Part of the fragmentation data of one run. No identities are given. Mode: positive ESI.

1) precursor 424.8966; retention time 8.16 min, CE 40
strong (>30%): 90.977 220.935 288.922
medium (5-30%): 215.811
weak (<5%): 81.070 95.086 135.118 300.967 365.193

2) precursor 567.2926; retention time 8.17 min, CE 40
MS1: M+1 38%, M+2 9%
strong (>30%): 90.977 226.952 567.291
medium (5-30%): 62.983 158.964 217.207 362.927 499.206
weak (<5%): 63.030 63.034 123.982 217.181 283.283 294.938 300.958 305.769

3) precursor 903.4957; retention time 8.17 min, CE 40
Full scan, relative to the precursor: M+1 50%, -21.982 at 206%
strong (>30%): 286.990 903.498
medium (5-30%): 124.937 268.979 300.982 304.999 461.206
weak (<5%): 142.947

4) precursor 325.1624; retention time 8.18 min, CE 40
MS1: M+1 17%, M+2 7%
strong (>30%): 325.163
medium (5-30%): 56.966 176.107 293.179 311.189
weak (<5%): 64.978 71.952 81.070 216.077 216.182 216.206 256.906 294.184 300.957 308.269 311.230 312.192

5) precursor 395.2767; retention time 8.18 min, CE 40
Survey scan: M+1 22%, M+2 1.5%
strong (>30%): 395.277
weak (<5%): 81.070 147.117 159.117 300.942 300.986

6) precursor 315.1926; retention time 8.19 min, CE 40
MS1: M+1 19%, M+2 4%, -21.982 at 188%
strong (>30%): 315.192
weak (<5%): 62.983 84.960 158.928 232.928 282.904 300.946 300.986 301.060

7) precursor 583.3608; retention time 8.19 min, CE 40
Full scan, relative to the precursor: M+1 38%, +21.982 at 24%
strong (>30%): 583.360
medium (5-30%): 300.967
weak (<5%): 64.978 90.977 419.839

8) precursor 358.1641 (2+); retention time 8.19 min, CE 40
strong (>30%): 358.164
medium (5-30%): 67.055 93.070 98.976 131.002 147.031 149.012 158.997 277.138 293.055 317.179
weak (<5%): 55.055 56.965 61.029 69.071 73.029 79.055 81.070 91.054 95.086 97.029 107.086 112.991 121.102 156.036 173.012 191.023 196.112 203.023 215.458 217.039 219.052 228.057 233.032 277.640 311.065

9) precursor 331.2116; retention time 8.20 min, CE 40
strong (>30%): 169.035 235.118 317.197
medium (5-30%): 64.978 84.960 135.030 137.009 151.024 153.004 153.040 167.019 185.030 194.936 251.114 262.923 299.186 318.198
weak (<5%): 56.966 62.983 80.948 95.086 171.015 217.109 300.957 317.155

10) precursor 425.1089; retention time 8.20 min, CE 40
strong (>30%): 90.977 288.922 425.109
medium (5-30%): 220.935 289.175
weak (<5%): 62.982 81.070 95.086 300.969

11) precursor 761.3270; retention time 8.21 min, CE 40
strong (>30%): 184.073
medium (5-30%): 86.097 125.000 185.077
weak (<5%): 60.082

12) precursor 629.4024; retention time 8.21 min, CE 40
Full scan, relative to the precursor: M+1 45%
strong (>30%): 213.890 629.398
medium (5-30%): 203.052 300.964
weak (<5%): 69.931 69.935 81.070 90.977 220.936 237.093 288.920 305.332 438.085

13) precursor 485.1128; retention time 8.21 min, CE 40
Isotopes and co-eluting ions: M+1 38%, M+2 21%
strong (>30%): 485.114
medium (5-30%): 213.857 213.896
weak (<5%): 53.899 53.902 57.034 62.982 64.978 72.988 90.977 213.822 213.935 213.998 288.922 300.974 302.861 450.059 453.374

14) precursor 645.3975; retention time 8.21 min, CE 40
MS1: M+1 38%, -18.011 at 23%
strong (>30%): 300.978 585.337
medium (5-30%): 382.819 433.220

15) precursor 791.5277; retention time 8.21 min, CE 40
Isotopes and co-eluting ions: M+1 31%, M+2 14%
strong (>30%): 198.975
medium (5-30%): 124.937 215.089 216.986 461.205
weak (<5%): 95.086 176.993 300.950 437.206 511.285 535.292

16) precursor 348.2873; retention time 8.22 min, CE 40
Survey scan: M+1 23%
strong (>30%): 348.287
weak (<5%): 215.319 300.948 317.115

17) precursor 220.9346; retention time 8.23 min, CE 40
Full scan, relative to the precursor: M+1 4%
strong (>30%): 58.066 90.977

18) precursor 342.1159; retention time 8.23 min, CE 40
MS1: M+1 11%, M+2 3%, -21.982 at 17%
strong (>30%): 342.116
weak (<5%): 56.965 57.071 62.982 90.977 123.117 181.050 206.134 282.173 283.264 293.179 300.970 310.171 311.191 325.212 328.189 329.199

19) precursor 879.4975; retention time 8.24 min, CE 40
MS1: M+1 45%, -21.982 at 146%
strong (>30%): 286.990 879.497
medium (5-30%): 124.937 213.939 268.981
weak (<5%): 142.948 184.074 283.020 300.981 305.001 461.203

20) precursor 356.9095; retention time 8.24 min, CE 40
strong (>30%): 90.977 220.935 288.922
medium (5-30%): 73.047 91.058 214.986 287.008 289.174 300.958 307.194 320.256 325.205 343.215
weak (<5%): 56.966 62.983 69.071 95.086 270.975 311.189 321.259

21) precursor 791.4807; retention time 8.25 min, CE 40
strong (>30%): 198.975
medium (5-30%): 124.937 176.993 300.957 461.204
weak (<5%): 216.986 437.206 511.289

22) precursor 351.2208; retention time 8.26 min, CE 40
strong (>30%): 90.977 319.194 337.204
medium (5-30%): 56.966 110.976 128.986 282.905 319.225 320.195 333.237 338.207
weak (<5%): 71.952 218.869 220.935 300.916

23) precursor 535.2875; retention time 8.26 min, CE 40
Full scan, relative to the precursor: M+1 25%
strong (>30%): 535.285
medium (5-30%): 64.978 194.935 213.826 213.851 262.922 300.968 330.910
weak (<5%): 62.982 80.998 88.958 90.977 135.039 164.798 195.930 327.086 398.892 439.167 445.195 489.145

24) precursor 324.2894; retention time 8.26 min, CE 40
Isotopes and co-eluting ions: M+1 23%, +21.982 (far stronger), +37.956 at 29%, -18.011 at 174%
strong (>30%): 57.071 67.055 81.071 95.086 109.101 176.107 307.263 311.188 324.287
medium (5-30%): 55.055 56.966 62.061 64.978 69.071 71.086 79.055 83.086 91.055 91.886 93.070 97.065 107.086 121.101 123.117 133.101 135.117 137.132 141.128 149.133 225.067 256.906 278.165 289.252 293.176 300.970 308.267

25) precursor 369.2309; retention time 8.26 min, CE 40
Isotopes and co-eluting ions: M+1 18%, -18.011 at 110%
strong (>30%): 319.195 337.205
medium (5-30%): 56.966 110.976 215.985 320.198 338.208 351.223 355.216 369.233
weak (<5%): 71.952 93.070 95.086 107.086 123.044 135.117 215.959 356.219

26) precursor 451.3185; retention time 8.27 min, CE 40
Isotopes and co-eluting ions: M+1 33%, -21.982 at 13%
strong (>30%): 451.321
medium (5-30%): 300.950 315.191 365.204
weak (<5%): 62.982 63.967 64.978 86.097 397.845

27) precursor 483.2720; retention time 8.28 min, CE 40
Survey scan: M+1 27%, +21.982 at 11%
strong (>30%): 483.269
medium (5-30%): 181.047 213.935 451.319
weak (<5%): 64.978 67.015 80.948 90.977 220.934 238.140 258.826 278.893 288.922 300.963 325.215 423.209 451.187

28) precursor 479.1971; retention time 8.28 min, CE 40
strong (>30%): 343.222
medium (5-30%): 216.148 344.226 379.189 411.209 435.262
weak (<5%): 86.095 184.074

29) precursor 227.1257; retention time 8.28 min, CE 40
strong (>30%): 90.977
medium (5-30%): 158.964 227.125

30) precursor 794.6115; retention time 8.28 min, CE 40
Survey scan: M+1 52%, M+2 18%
strong (>30%): 794.617
medium (5-30%): 198.975 300.958
weak (<5%): 72.036 94.082 119.909 124.938 215.767 216.986 443.353 450.212 484.323 632.559 669.547

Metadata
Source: Triticum aestivum
Acquired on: Thermo Q Exactive HF-X Orbitrap
Strain: Zhoumai 22
Method: positive polarity, C18
Extract: 80% methanol
Material: grain
Sample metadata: cultivar: ZM22; chromatography: Reversed phase; Thermo Hypersil GOLD C18 (100 x 2.1mm, 1.9um)
Dataset: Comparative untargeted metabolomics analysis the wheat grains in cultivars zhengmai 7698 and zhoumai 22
